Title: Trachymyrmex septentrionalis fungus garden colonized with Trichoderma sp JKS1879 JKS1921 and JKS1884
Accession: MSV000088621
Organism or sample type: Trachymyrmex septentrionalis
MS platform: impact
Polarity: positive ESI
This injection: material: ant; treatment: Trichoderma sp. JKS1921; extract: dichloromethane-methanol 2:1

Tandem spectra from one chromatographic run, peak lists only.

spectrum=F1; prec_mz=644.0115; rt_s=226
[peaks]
118.0892;68
129.1043;66
145.0899;55
159.0898;55
228.9682;71
268.9991;77
269.9653;58
309.0672;55
310.9872;51
311.9855;64
329.0342;65
363.1500;78
373.9485;62
391.9656;56
397.9951;55
414.2407;59
415.9149;51
433.0244;53
454.0050;97
456.9844;66
468.8110;52
477.9998;50
515.9300;75
518.0092;132
519.0074;71
519.9961;76
530.9690;52
540.0156;57
582.0238;77
591.1196;79
602.0226;1000
603.0255;217
604.0256;65
621.9845;98
638.0040;68
644.0060;898
//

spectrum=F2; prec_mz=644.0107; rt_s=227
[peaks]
110.0755;71
126.0022;48
195.0757;80
218.0737;65
232.9938;49
253.0502;63
253.9315;59
283.1090;61
290.9289;63
320.1511;48
455.9937;111
469.9306;63
477.9788;86
518.0000;109
519.9972;98
538.0103;56
540.0018;78
550.0641;53
562.0040;130
582.0193;105
602.0249;839
603.0144;132
604.0373;106
617.9682;123
622.0194;76
644.0103;1000
//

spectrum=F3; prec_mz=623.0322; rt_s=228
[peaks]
269.9374;45
287.9467;42
289.9429;86
290.9271;37
291.9405;39
329.9586;46
331.9524;118
333.9487;38
351.9591;82
353.9547;54
373.9621;44
393.9699;229
411.9807;35
413.9759;151
415.9716;155
455.9872;204
457.9820;70
475.9928;242
477.9878;410
478.9880;48
540.0054;1000
541.0083;112
558.0162;354
559.0192;46
623.0314;964
//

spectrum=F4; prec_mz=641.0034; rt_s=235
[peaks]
191.0648;44
219.0641;52
267.1729;51
289.1095;41
296.0938;45
347.1553;43
358.1185;41
364.1089;58
392.9896;42
443.2278;49
450.9681;41
455.9880;64
477.9867;47
518.0143;67
540.0082;78
582.0013;53
602.0214;1000
602.1584;48
603.0201;227
619.9803;42
637.9650;58
641.0101;151
//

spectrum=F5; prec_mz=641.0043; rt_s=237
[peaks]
173.1346;37
184.0766;46
247.0784;37
334.0287;50
339.2017;44
434.9453;41
453.8620;40
493.1358;41
517.9846;37
518.9768;42
520.9103;36
534.9558;44
549.0320;40
552.1577;36
576.0097;39
582.0298;84
583.0152;42
602.0196;1000
603.0154;153
604.0304;87
618.9364;42
620.9872;37
640.9984;157
//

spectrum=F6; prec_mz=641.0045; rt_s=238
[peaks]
129.1010;43
133.0945;53
137.0627;56
204.9832;48
214.9108;41
267.9379;48
292.9689;65
298.9908;45
329.2088;42
352.1707;48
355.1124;43
397.0129;41
399.2235;50
415.9523;48
430.1624;40
471.1347;41
518.0201;83
540.0070;113
542.0208;44
561.8986;51
561.9809;44
562.0220;47
582.0281;48
602.0276;1000
603.0327;182
//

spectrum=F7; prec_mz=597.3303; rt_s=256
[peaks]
225.0795;46
243.0887;138
261.1003;1000
262.1056;102
279.1100;118
411.2030;323
412.2076;81
429.2160;137
430.2169;43
//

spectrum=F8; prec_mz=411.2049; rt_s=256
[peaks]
189.0806;75
201.0793;35
207.0930;200
219.0941;80
225.0808;85
243.0894;274
261.1011;1000
262.1043;138
263.1077;53
279.1095;125
//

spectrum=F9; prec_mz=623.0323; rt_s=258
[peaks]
125.9959;39
269.9374;48
287.9477;37
289.9433;66
290.9282;36
291.9377;38
329.9579;36
331.9527;111
333.9489;45
349.9635;34
351.9589;82
353.9526;48
373.9608;45
393.9691;219
395.9645;41
413.9750;144
415.9704;141
455.9856;197
457.9828;62
475.9923;242
477.9882;374
478.9861;36
540.0053;1000
541.0088;127
558.0167;335
559.0198;44
623.0318;915
//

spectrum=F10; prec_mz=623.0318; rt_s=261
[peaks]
289.9426;53
331.9533;105
351.9586;80
353.9543;45
373.9617;43
393.9692;226
413.9761;127
415.9709;137
455.9863;164
457.9837;56
475.9929;228
477.9889;369
478.9888;48
540.0059;989
541.0089;123
558.0159;336
559.0196;46
623.0315;1000
//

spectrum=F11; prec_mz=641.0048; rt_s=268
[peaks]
133.0904;49
149.0979;54
164.9332;40
193.1107;49
231.0507;48
237.1544;44
279.1306;42
320.1478;45
383.1765;41
393.9728;49
412.9655;40
428.4699;51
455.9828;44
517.9764;41
539.0121;67
541.0242;50
541.9994;57
577.1564;43
582.0314;43
583.1183;44
602.0220;1000
603.0287;193
637.9778;56
641.0043;139
//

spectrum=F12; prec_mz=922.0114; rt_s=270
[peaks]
178.0090;23
209.1189;30
231.0963;125
247.1112;25
257.0434;24
277.1604;23
279.1524;24
325.2399;21
327.1406;25
404.1638;27
439.1819;32
447.0569;28
487.9986;29
547.1396;43
549.0636;23
549.1149;24
553.1340;28
565.1371;31
566.1325;22
635.2788;24
641.3026;37
685.2900;22
711.2422;24
845.2053;25
850.9363;23
922.0146;1000
//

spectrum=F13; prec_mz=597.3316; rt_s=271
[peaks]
225.0787;53
235.1181;36
243.0916;70
261.1003;1000
262.1028;130
279.1143;331
280.1146;65
411.2024;264
412.2102;65
429.2144;256
430.2116;77
//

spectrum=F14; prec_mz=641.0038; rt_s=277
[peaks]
184.0699;57
190.1184;50
248.9925;65
256.1229;53
268.1704;57
284.1098;55
298.0751;78
320.1543;46
377.2059;51
410.7915;51
413.2613;77
439.1119;47
469.0748;50
517.9869;82
538.0273;46
556.0228;63
582.0297;106
602.0214;1000
602.1712;52
603.0257;297
610.0349;52
621.0293;49
622.0312;88
641.0015;197
//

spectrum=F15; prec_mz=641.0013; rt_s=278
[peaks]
98.9824;90
136.9290;115
256.0360;75
273.0813;75
285.1551;78
299.0481;109
310.9861;128
313.8366;83
365.2296;71
455.9767;78
456.0104;73
463.1434;73
540.0071;83
582.9967;79
602.0222;1000
603.0431;183
612.3393;77
622.0125;84
641.0102;88
//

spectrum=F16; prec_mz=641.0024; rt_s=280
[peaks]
180.0902;64
205.1229;50
243.0372;50
245.0732;64
268.9865;66
275.1064;54
311.1998;53
331.1076;56
391.9778;53
393.1643;50
393.9799;64
442.0525;49
463.2247;50
501.9763;49
505.1028;49
518.0042;55
540.0128;79
571.0837;72
582.0184;124
593.1290;70
602.0237;1000
603.0141;190
604.0415;59
621.9979;50
637.9934;66
641.0109;146
//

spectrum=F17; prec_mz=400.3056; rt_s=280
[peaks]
95.0918;137
97.1070;131
109.1074;196
111.1223;101
113.9709;65
115.1134;55
123.1210;116
131.0513;46
133.9746;54
135.0143;39
141.1359;42
144.1067;83
145.1071;64
147.1191;82
151.9806;43
165.0062;59
193.2003;285
203.1798;69
207.0605;39
211.2061;1000
212.2079;62
221.1954;71
223.2108;65
241.9436;39
242.9490;40
247.9342;50
257.2099;91
265.9381;49
290.9997;39
299.1744;45
301.0497;50
309.0036;42
325.2474;45
373.9663;59
397.9563;40
400.3004;574
//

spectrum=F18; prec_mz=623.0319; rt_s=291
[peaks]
125.9954;40
204.9764;38
269.9369;44
287.9490;49
289.9451;64
290.9277;45
291.9406;43
329.9566;38
331.9529;121
333.9500;46
349.9656;34
351.9603;96
352.9458;37
353.9550;42
373.9635;39
393.9704;240
395.9665;47
413.9756;152
415.9718;158
455.9860;208
457.9824;72
475.9924;234
477.9894;404
478.9883;49
540.0062;1000
541.0083;120
558.0168;365
559.0172;42
623.0322;930
//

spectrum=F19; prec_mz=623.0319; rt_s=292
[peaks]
125.9950;46
269.9381;42
287.9480;56
289.9435;72
290.9261;41
291.9383;42
311.9469;39
329.9574;39
331.9552;120
333.9489;43
351.9599;87
353.9560;54
373.9633;43
393.9704;246
395.9669;43
413.9758;149
415.9716;162
455.9863;211
457.9818;72
475.9935;236
477.9895;396
478.9847;45
540.0061;997
541.0086;116
558.0172;349
559.0175;45
623.0327;1000
//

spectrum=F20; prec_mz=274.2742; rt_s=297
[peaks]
102.0973;25
106.0913;96
121.1099;34
161.0128;30
168.9848;29
178.0839;29
179.1790;31
184.0351;36
191.1120;31
212.2391;74
214.0993;31
230.0487;26
230.2491;55
231.2549;44
250.9305;27
255.8865;26
256.2620;298
256.3182;24
257.2633;80
274.2728;1000
//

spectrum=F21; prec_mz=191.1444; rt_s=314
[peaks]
103.0603;84
107.0541;1000
108.0566;106
121.0688;384
135.0853;119
149.0993;78
//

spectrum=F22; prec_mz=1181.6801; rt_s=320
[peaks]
159.0943;102
245.1332;120
268.1630;170
269.1624;52
310.1825;52
339.2057;66
342.1788;149
343.1646;68
399.2325;63
424.2544;169
425.2493;79
427.2330;1000
428.2346;277
429.2363;49
486.2845;44
511.3275;143
512.2838;522
513.2900;166
524.2831;75
525.2980;74
583.3240;319
584.3326;62
585.3372;43
668.3822;191
669.3801;144
671.3605;191
672.3654;63
755.4540;122
756.4555;88
938.5312;58
940.5243;46
1009.5639;45
1010.5568;47
1094.6201;91
1095.6368;43
1096.6226;67
//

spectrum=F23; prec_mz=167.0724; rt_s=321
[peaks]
95.0549;383
96.0589;80
111.0480;71
121.0327;1000
122.0369;114
139.0406;39
149.0624;108
//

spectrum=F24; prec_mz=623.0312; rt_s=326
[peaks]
269.9389;49
287.9489;38
289.9437;75
290.9271;35
291.9390;46
311.9482;41
329.9582;35
331.9537;120
333.9489;40
351.9601;89
352.9437;36
353.9552;51
373.9633;44
393.9708;217
395.9654;37
413.9771;162
415.9738;147
455.9877;195
457.9828;66
475.9939;254
477.9903;360
478.9857;45
540.0063;1000
541.0080;118
558.0173;335
559.0209;38
623.0332;945
//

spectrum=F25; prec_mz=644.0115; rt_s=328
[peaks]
95.0897;50
119.0928;57
159.0942;245
169.0917;57
171.1182;40
187.0884;101
188.0866;46
190.9631;41
203.1796;41
221.0828;42
233.1270;51
245.0934;41
268.9763;87
282.1708;77
283.0207;520
284.1891;41
286.9907;1000
288.9936;70
304.9998;190
325.1757;49
339.2092;52
342.1885;102
353.1955;47
361.2708;72
362.2945;49
367.2687;47
373.9628;46
394.0941;46
461.1893;72
565.3238;45
571.2574;44
602.0085;163
603.0236;94
641.2741;226
642.2800;70
644.0112;352
//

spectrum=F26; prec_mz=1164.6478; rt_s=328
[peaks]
164.0097;80
167.0172;73
184.0747;122
233.0715;64
239.1115;51
246.1536;50
279.1593;51
299.1091;61
307.0851;59
331.2005;81
337.2687;87
344.9706;50
373.1656;53
377.2670;63
378.2737;55
401.1572;58
421.2830;61
437.1898;87
461.1910;63
540.2950;58
541.3231;61
568.3234;58
601.6716;54
619.2849;72
620.1140;66
641.2668;132
742.9399;56
849.0635;55
996.9462;51
1164.6515;1000
//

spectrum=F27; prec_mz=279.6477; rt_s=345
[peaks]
104.1125;111
106.0816;31
112.9966;38
125.0033;325
131.0008;31
149.0139;106
172.9525;52
181.0288;213
184.0750;1000
185.0729;51
190.9646;155
198.9706;48
203.0569;41
216.9778;233
217.9883;43
228.9816;73
240.1013;623
241.1001;67
254.9977;31
257.1124;45
258.0427;50
//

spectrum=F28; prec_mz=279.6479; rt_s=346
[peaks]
104.1121;115
107.0926;67
111.0913;46
121.0431;53
125.0042;269
131.0086;49
136.9395;60
141.0274;43
147.0479;86
149.0204;84
156.0145;55
162.9503;48
167.0650;54
181.0286;227
184.0729;1000
186.0807;54
187.0764;47
198.9724;67
199.9761;88
202.1083;61
216.9795;233
217.1318;56
218.9541;61
222.1208;45
224.1038;67
227.0142;70
228.9762;69
232.8795;57
234.9912;80
240.0987;431
241.0750;78
241.1097;145
244.0211;117
254.9951;51
258.0423;61
265.0832;46
//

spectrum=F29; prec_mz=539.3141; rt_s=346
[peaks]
95.0915;125
119.0913;40
125.1029;63
128.0664;64
133.9700;47
134.1026;44
146.9852;917
147.1172;75
163.1514;43
164.9947;204
184.0741;57
197.1059;41
202.1728;43
224.0173;44
227.0583;47
234.1139;42
253.9108;54
258.0437;41
279.0036;51
281.8820;42
295.2810;54
299.1245;78
327.1592;62
337.0628;54
337.2695;841
359.2526;72
367.2665;84
395.4807;57
483.2442;1000
484.2546;75
497.0827;47
502.2587;47
536.6005;103
537.4626;41
537.6094;80
537.6415;64
//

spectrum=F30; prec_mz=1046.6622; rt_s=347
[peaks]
101.0748;11
184.0337;12
184.0712;36
186.1261;10
204.0607;11
233.1662;13
257.1508;14
259.1879;10
323.2724;10
354.2487;26
412.2184;20
439.2908;16
440.2299;13
440.2895;16
457.2321;13
458.2405;16
461.1962;12
464.2907;12
483.2375;24
488.1785;12
500.2757;75
513.2477;12
522.2567;24
522.2960;12
523.2634;16
542.3194;15
553.3256;11
570.1627;11
653.4196;11
739.4756;12
792.4842;11
907.5754;11
1015.5017;11
1021.5467;13
1044.6482;13
1046.6649;1000
//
